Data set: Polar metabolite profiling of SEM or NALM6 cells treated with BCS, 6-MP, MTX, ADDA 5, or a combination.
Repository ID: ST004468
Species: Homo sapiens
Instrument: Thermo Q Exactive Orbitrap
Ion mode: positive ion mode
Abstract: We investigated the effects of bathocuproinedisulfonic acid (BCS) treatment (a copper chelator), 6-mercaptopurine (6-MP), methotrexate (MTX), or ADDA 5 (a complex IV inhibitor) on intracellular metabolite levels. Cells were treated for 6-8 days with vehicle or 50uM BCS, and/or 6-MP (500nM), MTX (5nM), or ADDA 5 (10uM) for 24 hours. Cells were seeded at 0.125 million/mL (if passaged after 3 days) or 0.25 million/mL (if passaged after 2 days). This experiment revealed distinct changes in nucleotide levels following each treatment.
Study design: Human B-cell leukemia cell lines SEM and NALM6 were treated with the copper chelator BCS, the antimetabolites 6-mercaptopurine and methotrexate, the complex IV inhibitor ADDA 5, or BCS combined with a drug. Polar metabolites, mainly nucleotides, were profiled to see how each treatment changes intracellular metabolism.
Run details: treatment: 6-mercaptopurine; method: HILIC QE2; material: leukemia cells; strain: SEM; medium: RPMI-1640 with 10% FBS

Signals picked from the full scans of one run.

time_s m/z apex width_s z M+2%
116 839.632 1.1e6 17 1 -
116 754.536 1.0e6 16 1 -
116 720.552 1.0e6 17 1 -
116 813.681 9.9e5 20 1 -
116 420.332 9.1e5 255 1 -
116 312.326 8.1e5 12 - -
116 692.557 7.7e5 25 1 -
116 804.552 7.2e5 17 1 -
116 384.772 7.0e5 14 2 -
116 680.521 6.6e5 12 1 -
116 81.505 6.3e5 16 - -
116 125.000 6.1e5 20 - -
116 401.341 6.0e5 14 - -
116 190.050 5.3e5 25 - -
116 78.174 5.2e5 7 - -
116 728.522 5.0e5 14 1 -
116 392.254 4.7e5 14 - -
116 84.396 4.3e5 14 - -
116 87.175 4.2e5 16 - -
116 864.643 4.0e5 23 1 -
116 716.522 3.6e5 31 1 -
116 87.398 3.5e5 29 - -
116 366.373 3.3e5 10 - -
116 731.605 3.3e5 33 - -
116 223.064 3.2e5 13 - -
116 89.840 2.8e5 22 - -
116 92.509 2.8e5 12 - -
116 462.966 2.8e5 10 - -
116 81.393 2.7e5 25 - -
116 350.305 2.7e5 13 - -
116 81.618 2.6e5 19 - -
116 86.950 2.6e5 19 - -
116 82.951 2.4e5 13 - -
116 86.727 2.0e5 9 - -
116 312.115 1.8e5 132 - -
116 313.273 1.6e5 12 - -
116 81.170 1.6e5 9 - -
116 83.617 1.5e5 13 - -
118 342.191 9.5e5 10 - -
118 675.675 8.2e5 12 1 -
118 780.588 7.8e5 28 - -
118 425.010 7.8e5 12 - -
118 354.336 6.5e5 14 - -
118 771.568 5.9e5 22 - -
118 84.507 5.8e5 22 - -
118 334.310 4.7e5 14 - -
118 449.149 4.7e5 13 - -
118 421.317 4.6e5 10 - -
118 277.180 4.4e5 14 - -
118 742.537 4.4e5 28 - -
118 779.576 4.0e5 25 - -
118 820.583 3.8e5 16 - -
118 776.578 3.3e5 13 - -
118 321.315 3.2e5 12 - -
118 297.242 2.8e5 14 - -
118 558.319 2.8e5 13 - -
118 811.667 2.6e5 28 - -
118 433.331 2.6e5 20 - -
118 664.527 2.6e5 7 - -
118 740.557 2.6e5 16 - -
118 313.143 2.5e5 14 - -
118 308.279 2.3e5 10 - -
118 456.982 2.2e5 9 - -
118 78.503 2.2e5 10 - -
118 257.185 2.2e5 9 - -
118 310.310 2.1e5 9 - -
118 612.555 1.8e5 10 - -
119 275.112 1.1e6 12 - -
119 295.190 9.5e5 12 - -
119 378.968 7.3e5 12 - -
119 387.193 6.2e5 12 - -
119 438.972 6.2e5 10 - -
119 870.994 5.2e5 13 1 -
119 279.159 5.1e5 23 - -
119 690.541 4.9e5 17 1 -
119 299.161 4.5e5 12 - -
119 159.065 4.5e5 10 - -
119 866.039 4.0e5 9 - -
119 98.984 3.9e5 14 - -
119 689.557 3.7e5 29 - -
119 343.154 3.7e5 16 - -
119 495.427 3.4e5 13 - -
119 267.195 3.4e5 15 - -
119 306.125 3.2e5 14 - -
119 449.349 3.1e5 13 - -
119 241.180 2.9e5 16 - -
119 255.195 2.9e5 12 - -
119 409.342 2.8e5 10 - -
119 556.303 2.6e5 7 - -
119 435.358 2.6e5 9 - -
119 205.086 2.5e5 17 - -
119 508.304 2.3e5 9 - -
119 252.997 2.3e5 9 - -
119 78.286 2.1e5 23 - -
119 825.618 2.1e5 13 - -
119 235.169 2.1e5 13 - -
119 731.575 1.6e5 13 - -
121 237.112 1.1e6 12 - -
121 209.117 1.1e6 12 - -
121 255.123 8.7e5 10 - -
